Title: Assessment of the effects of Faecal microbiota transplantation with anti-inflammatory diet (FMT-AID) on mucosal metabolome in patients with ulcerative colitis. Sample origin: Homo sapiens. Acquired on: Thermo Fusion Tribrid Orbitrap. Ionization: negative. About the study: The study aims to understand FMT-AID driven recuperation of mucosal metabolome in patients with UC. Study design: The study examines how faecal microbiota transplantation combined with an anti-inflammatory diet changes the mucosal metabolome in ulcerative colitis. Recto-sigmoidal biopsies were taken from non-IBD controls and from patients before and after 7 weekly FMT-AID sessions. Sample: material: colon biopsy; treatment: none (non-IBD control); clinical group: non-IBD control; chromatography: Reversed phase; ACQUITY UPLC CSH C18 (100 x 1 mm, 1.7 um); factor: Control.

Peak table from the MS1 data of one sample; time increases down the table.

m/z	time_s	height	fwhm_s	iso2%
248.0780	276	7.1e3	18	-
177.0556	276	5.3e3	18	-
164.9569	278	3.3e4	219	-
154.9748	278	1.6e4	29	-
275.9188	278	1.5e4	144	-
143.0712	278	1.4e4	245	-
326.1247	278	1.4e4	9	-
227.8944	278	1.1e4	139	-
388.1729	278	9.4e3	7	-
165.0192	278	7.4e3	41	-
331.1627	278	6.4e3	9	-
139.0148	278	5.5e3	13	-
297.9009	278	5.1e3	18	-
90.9933	280	3.3e4	16	-
299.0635	280	3.0e4	7	-
293.1144	280	2.7e4	7	-
423.2365	280	2.5e4	7	-
104.0207	280	1.6e4	94	-
238.9969	280	9.8e3	119	-
148.9389	280	8.6e3	52	-
208.9331	280	8.0e3	44	-
114.0559	280	7.1e3	87	-
214.0486	281	5.7e4	243	-
225.0881	281	4.8e4	9	-
201.1245	281	3.8e4	11	-
595.1425	281	3.3e4	9	-
310.0934	281	2.4e4	7	-
611.1362	281	1.5e4	14	-
197.9024	281	1.3e4	100	-
205.9328	281	1.2e4	101	-
241.8922	281	8.6e3	76	-
248.9189	281	7.9e3	28	-
135.9019	281	7.4e3	66	-
576.8643	281	6.8e3	12	-
164.8954	281	6.1e3	23	-
246.9366	281	5.8e3	16	-
158.0822	283	6.8e4	222	-
91.0131	283	3.8e4	12	-
146.9232	283	3.3e4	23	-
89.0337	283	1.7e4	23	-
423.0020	283	1.6e4	50	-
174.0560	283	1.3e4	7	-
283.9134	283	7.3e3	82	-
85.0293	283	7.2e3	194	-
356.8308	283	6.7e3	25	-
388.0653	285	3.4e4	229	-
255.0963	285	2.3e4	9	-
172.0615	285	7.0e3	73	-
572.1152	287	8.7e4	21	-
267.0737	287	7.5e4	9	-
309.1093	287	2.9e4	9	-
249.0631	287	2.5e4	7	-
186.9295	287	2.3e4	188	-
673.0796	287	2.1e4	52	-
304.5262	287	1.9e4	82	-
325.9013	287	7.6e3	21	-
232.9351	287	7.3e3	52	-
426.5612	287	7.2e3	23	-
146.9232	289	3.0e4	9	-
279.1352	289	1.7e4	9	-
449.5883	289	1.4e4	16	-
101.9407	289	1.3e4	290	-
126.0195	289	1.2e4	478	-
235.1089	289	8.5e3	7	-
174.9604	289	7.5e3	28	-
640.1025	289	7.3e3	9	-
596.1263	289	7.2e3	16	-
277.8769	289	6.9e3	25	-
180.9125	289	6.8e3	48	-
368.8898	289	6.4e3	36	-
327.8593	289	5.3e3	18	-
403.1448	290	8.6e4	9	-
221.0932	290	8.5e4	9	-
334.1411	290	1.4e4	7	-
231.1352	290	1.2e4	7	-
188.0928	290	6.0e3	7	-
111.0450	290	5.8e3	23	-
368.1693	292	4.7e4	7	-
90.9938	292	4.3e4	11	-
300.1818	292	3.4e4	7	-
376.0666	292	2.7e4	59	-
222.9848	292	1.6e4	247	-
153.0192	292	1.2e4	331	-
208.9342	292	1.0e4	48	-
587.0301	292	9.2e3	125	-
95.0249	292	8.0e3	330	-
311.8336	292	6.0e3	16	-
689.0743	292	5.6e3	14	-
259.1301	294	4.2e4	11	-
91.0128	294	3.3e4	7	-
387.0254	294	2.4e4	7	-
245.1144	294	2.2e4	9	-
404.0156	294	2.2e4	7	-
400.0030	294	1.7e4	7	-
716.2264	294	9.2e3	12	-
205.0871	294	5.6e3	12	-
464.2504	296	5.7e4	9	-
345.1782	296	3.3e4	11	-
277.1195	296	2.6e4	9	-
88.0402	296	2.4e4	14	-
318.0288	296	2.0e4	7	-
348.0615	296	1.9e4	7	-
354.0785	296	1.9e4	9	-
98.0246	296	1.5e4	403	-
146.9829	296	7.8e3	48	-
187.9418	296	6.1e3	55	-
157.9446	296	5.1e3	16	-
330.0768	297	5.3e4	11	-
352.1040	297	2.4e4	11	-
278.0672	297	1.5e4	18	-
219.0777	297	9.6e3	11	-
206.0459	297	9.2e3	20	-
98.9642	297	6.0e3	52	-
91.0048	299	4.5e4	20	-
440.2630	299	3.2e4	9	-
91.0130	299	3.1e4	12	-
275.0887	299	2.1e4	7	-
566.0517	299	1.3e4	188	-
130.0589	299	1.2e4	444	-
309.1129	299	1.1e4	53	-
202.0721	299	7.5e3	34	-
194.9898	299	7.2e3	53	-
183.0663	299	6.7e3	41	-
145.9416	299	6.0e3	9	-
417.1241	301	3.5e4	7	-
244.1304	301	1.6e4	11	-
116.9143	301	8.4e3	41	-
116.9313	301	8.3e3	23	-
168.9906	301	8.2e3	64	-
457.5857	301	7.8e3	25	-
211.0612	301	7.6e3	41	-
251.9383	301	6.8e3	48	-
76.0119	301	5.2e3	23	-
424.8184	301	4.9e3	14	-
146.9232	303	3.3e4	28	-
371.9011	303	2.9e4	185	-
307.8907	303	2.4e4	174	-
184.0615	303	1.2e4	144	-
668.0959	303	1.1e4	108	-
359.8712	303	1.1e4	181	-
155.8740	303	9.9e3	27	-
222.9501	303	8.4e3	62	-
174.9605	303	7.9e3	18	-
354.9575	303	6.7e3	20	-
248.9096	303	6.0e3	25	-
335.8911	305	5.6e4	208	-
164.9474	305	4.9e4	210	-
91.0131	305	3.9e4	28	-
303.9137	305	3.9e4	187	-
226.9181	305	2.7e4	194	-
233.9469	305	1.5e4	132	-
186.9037	305	1.2e4	71	-
162.9337	305	1.2e4	82	-
437.8486	305	1.0e4	195	-
443.8656	305	8.8e3	50	-
282.0362	305	7.4e3	16	-
283.9295	305	7.2e3	27	-
115.0035	305	6.8e3	27	-
174.9819	305	6.1e3	32	-
127.0035	305	6.1e3	23	-
90.9942	306	3.9e4	11	-
112.9991	306	2.6e4	44	-
628.0704	306	2.5e4	96	-
549.0879	306	2.0e4	55	-
438.0747	306	1.8e4	48	-
113.0606	306	9.4e3	361	-
433.8718	306	8.0e3	41	-
318.1131	306	7.8e3	7	-
142.9137	306	5.7e3	12	-
162.0196	306	5.5e3	18	-
184.9159	308	3.1e4	306	-
257.9138	308	2.8e4	185	-
128.9594	308	1.8e4	322	-
186.0771	308	1.3e4	215	-
231.8714	308	8.5e3	25	-
325.9012	308	7.8e3	18	-
240.9030	308	7.3e3	32	-
438.5667	308	7.1e3	21	-
385.8678	308	6.9e3	18	-
314.8741	308	5.2e3	11	-
261.8511	310	1.6e4	160	-
232.9446	310	9.8e3	210	-
336.8908	310	9.7e3	48	-
224.9993	310	9.5e3	75	-
172.9579	310	7.7e3	78	-
168.0302	310	7.0e3	25	-
251.1039	312	5.2e4	11	-
667.0926	312	4.6e4	124	-
142.0508	312	4.5e4	304	-
176.0386	312	3.9e4	11	-
90.9934	312	3.1e4	20	-
904.2951	312	3.0e4	16	-
353.8962	312	2.6e4	181	-
124.0403	312	2.0e4	453	-
332.1253	312	2.0e4	7	-
588.1101	312	1.8e4	53	-
288.1567	312	1.4e4	14	-
192.0666	312	9.4e3	9	-
452.9231	312	8.5e3	41	-
306.9192	312	7.4e3	48	-
190.9461	312	6.5e3	25	-
565.0481	313	7.0e4	272	-
289.8856	313	1.7e4	203	-
278.1148	313	1.3e4	7	-
689.0740	313	8.2e3	23	-
311.9346	313	7.7e3	27	-
335.1363	313	6.7e3	12	-
147.0662	313	6.2e3	23	-
649.0821	313	5.7e3	20	-
364.1533	315	6.5e4	9	-
482.2164	315	5.6e4	7	-
185.0431	315	3.5e4	11	-
373.1731	315	1.2e4	11	-
961.3164	315	1.2e4	23	-
142.9532	315	1.2e4	46	-
141.0192	315	1.1e4	412	-
154.9961	315	7.8e3	66	-
576.8639	315	6.8e3	21	-
382.1007	317	6.1e4	11	-
90.9939	317	4.3e4	7	-
316.1516	317	1.4e4	21	-
271.9295	317	6.9e3	27	-
221.0932	319	5.5e4	9	-
245.1144	319	1.8e4	9	-
141.0556	319	1.2e4	416	-
285.0731	319	9.6e3	7	-
90.9957	319	8.6e3	59	-
160.9764	319	7.5e3	48	-
758.2367	321	3.3e4	21	-
346.1622	321	2.1e4	11	-
167.0325	321	1.4e4	9	-
332.1465	321	9.1e3	7	-
121.9439	321	7.9e3	39	-
161.0262	321	5.8e3	16	-
180.0302	322	1.5e4	423	-
326.0472	322	1.3e4	7	-
154.9749	322	1.2e4	82	-
264.0127	322	1.1e4	204	-
446.0722	322	8.8e3	64	-
229.1558	322	8.1e3	7	-
218.9635	322	6.7e3	37	-
162.9823	322	5.9e3	48	-
320.8865	322	5.8e3	12	-
628.0565	322	5.3e3	16	-
333.0407	324	1.0e5	11	-
394.0107	324	4.3e4	11	-
401.0281	324	4.3e4	11	-
429.1547	324	4.1e4	7	-
348.0052	324	3.3e4	7	-
407.1727	324	3.2e4	7	-
407.0452	324	2.7e4	11	-
469.0156	324	2.3e4	7	-
261.0414	324	1.9e4	7	-
461.9982	324	1.9e4	9	-
443.9932	324	1.8e4	7	-
351.0135	324	1.6e4	7	-
537.0031	324	1.3e4	7	-
511.9807	324	1.2e4	7	-
329.0289	324	1.2e4	7	-
125.0243	324	1.1e4	441	-
475.0326	324	1.0e4	7	-
171.9469	324	1.0e4	94	-
246.9365	324	6.0e3	30	-
167.0349	324	5.5e3	20	-
91.0132	326	3.8e4	18	-
150.9812	326	7.1e3	60	-
676.0926	326	6.4e3	9	-
291.1352	328	8.8e4	9	-
142.0661	328	7.0e4	9	-
91.0050	328	4.8e4	16	-
583.3606	328	4.7e4	7	-
277.0654	328	4.5e4	12	-
275.1152	328	3.2e4	7	-
497.1892	328	2.4e4	7	-
384.1303	328	2.3e4	5	-
295.1277	328	1.5e4	21	-
306.0768	328	1.2e4	7	-
278.1148	328	1.0e4	7	-
272.1617	328	8.8e3	7	-
183.0662	328	8.1e3	16	-
174.9605	328	7.7e3	21	-
111.0450	328	5.6e3	32	-
146.9232	329	3.1e4	11	-
547.3157	329	1.6e4	7	-
508.1179	329	1.4e4	14	-
89.0152	329	1.3e4	21	-
259.0760	329	1.1e4	7	-
208.9345	329	8.4e3	36	-
240.9030	329	8.4e3	110	-
164.0716	329	7.8e3	20	-
227.1402	331	8.9e4	16	-
240.9942	331	7.1e4	7	-
732.2884	331	2.5e4	7	-
331.0608	331	2.3e4	7	-
227.1038	331	1.7e4	11	-
192.0666	333	4.8e4	9	-
249.0382	333	4.6e4	9	-
236.0929	333	3.9e4	18	-
295.1400	333	3.7e4	9	-
219.0511	333	3.5e4	14	-
176.0353	333	2.7e4	28	-
302.1360	333	2.4e4	11	-
349.1196	333	2.2e4	9	-
422.1801	333	2.1e4	7	-
127.0399	333	2.0e4	48	-
175.0636	333	1.5e4	7	-
416.2153	333	1.3e4	9	-
293.1145	335	1.3e4	7	-
330.1673	335	1.2e4	11	-
155.8741	335	1.2e4	30	-
251.1137	335	1.0e4	7	-
316.8875	335	9.3e3	171	-
535.0374	335	6.9e3	36	-
673.0794	335	5.9e3	14	-
208.0616	337	2.9e4	21	-
342.0879	337	2.5e4	7	-
460.1076	337	1.9e4	80	-
238.0722	337	7.9e3	16	-
354.9575	337	6.9e3	18	-
258.0420	338	4.5e4	9	-
91.0133	338	3.5e4	11	-
337.0445	338	7.6e3	27	-
187.9419	338	6.8e3	37	-
192.0302	340	6.2e4	21	-
188.0353	340	1.5e4	27	-
596.1837	340	1.0e4	25	-
396.8913	340	8.6e3	16	-
143.9327	340	8.3e3	76	-
294.9537	340	8.2e3	14	-
385.8678	340	6.9e3	71	-
357.0893	340	6.4e3	23	-
582.8811	340	5.6e3	12	-
220.0616	342	2.8e4	27	-
190.0560	342	1.5e4	12	-
255.0260	342	1.0e4	7	-
202.0721	342	8.5e3	16	-
277.8770	342	6.9e3	66	-
222.0772	344	1.1e4	32	-
142.9289	344	1.0e4	174	-
284.1618	344	9.1e3	12	-
211.0976	344	8.8e3	9	-
163.9413	344	8.2e3	71	-
322.0026	345	8.9e4	20	-
249.0341	345	7.6e4	23	-
307.9870	345	2.1e4	14	-
146.0246	345	2.0e4	23	-
228.0248	345	1.9e4	12	-
191.0480	345	1.7e4	14	-
229.1558	345	1.1e4	9	-
314.1723	345	1.1e4	9	-
304.0441	345	1.1e4	21	-
324.0373	345	6.7e3	12	-
226.0277	347	6.3e4	12	-
582.1914	347	4.8e4	7	-
322.1410	347	4.5e4	9	-
320.0088	347	3.7e4	9	-
147.0324	347	2.8e4	18	-
190.0564	347	2.3e4	9	-
381.1091	347	1.3e4	7	-
224.0565	347	1.2e4	25	-
234.0580	347	1.0e4	20	-
206.0459	349	1.0e5	12	-
326.0259	349	6.4e4	9	-
234.0409	349	5.7e4	9	-
228.0279	349	4.2e4	7	-
294.1097	349	3.5e4	7	-
387.9966	349	2.0e4	7	-
236.0566	349	1.6e4	34	-
159.0324	349	1.5e4	9	-
394.0135	349	1.4e4	7	-
455.9841	349	1.2e4	9	-
324.8823	349	6.4e3	21	-
350.1359	353	3.3e4	7	-
89.0336	353	1.8e4	14	-
174.0196	353	1.3e4	27	-
190.0798	353	1.2e4	23	-
380.1466	353	9.9e3	9	-
222.9490	353	9.5e3	85	-
489.5715	353	7.3e3	46	-
91.0134	354	4.5e4	12	-
146.9232	354	3.2e4	23	-
156.0665	354	2.2e4	378	-
484.2029	354	2.1e4	11	-
706.2858	354	1.9e4	7	-
139.0148	354	7.5e3	48	-
174.9822	354	6.1e3	9	-
410.1571	356	4.7e4	9	-
99.0450	356	1.1e4	396	-
116.9425	356	8.1e3	99	-
85.0293	356	7.3e3	18	-
241.8922	356	6.4e3	16	-
333.0426	358	7.6e3	25	-
628.0564	358	7.3e3	44	-
203.0867	358	6.3e3	14	-
138.0559	360	4.0e4	12	-
90.9933	360	3.5e4	14	-
91.0130	360	3.2e4	25	-
182.0458	360	2.0e4	14	-
281.1120	360	1.3e4	7	-
426.5610	360	1.0e4	108	-
